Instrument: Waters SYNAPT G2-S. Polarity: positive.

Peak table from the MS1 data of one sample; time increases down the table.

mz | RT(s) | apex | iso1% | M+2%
163.039 | 2354 | 5.6e2 | - | -
84.960 | 2355 | 3.9e2 | - | -
171.149 | 2355 | 3.9e2 | - | -
279.094 | 2358 | 3.8e2 | - | -
149.023 | 2359 | 7.6e2 | - | -
84.960 | 2359 | 4.9e2 | - | -
279.090 | 2359 | 3.4e2 | - | -
194.117 | 2361 | 3.2e2 | - | -
171.149 | 2363 | 4.0e2 | - | -
198.939 | 2364 | 4.1e2 | - | -
279.092 | 2364 | 4.8e2 | - | -
279.092 | 2367 | 4.5e2 | - | -
84.960 | 2368 | 5.5e2 | - | -
149.023 | 2371 | 5.9e2 | - | -
171.149 | 2372 | 3.4e2 | - | -
84.960 | 2373 | 5.2e2 | - | -
235.168 | 2373 | 3.6e2 | - | -
279.092 | 2374 | 3.8e2 | - | -
118.087 | 2375 | 7.5e2 | 14 | -
163.040 | 2377 | 3.5e2 | - | -
163.039 | 2379 | 5.0e2 | - | -
84.960 | 2379 | 4.7e2 | - | -
194.118 | 2380 | 3.3e2 | - | -
84.960 | 2383 | 5.2e2 | - | -
163.039 | 2384 | 5.4e2 | - | -
279.092 | 2387 | 3.7e2 | - | -
198.939 | 2387 | 4.2e2 | - | -
235.168 | 2388 | 3.2e2 | - | -
84.960 | 2392 | 4.8e2 | - | -
194.118 | 2394 | 3.3e2 | - | -
235.169 | 2396 | 4.3e2 | - | -
198.938 | 2396 | 3.5e2 | - | -
194.115 | 2397 | 4.0e2 | - | -
101.009 | 2398 | 3.2e2 | - | -
171.149 | 2399 | 4.4e2 | - | -
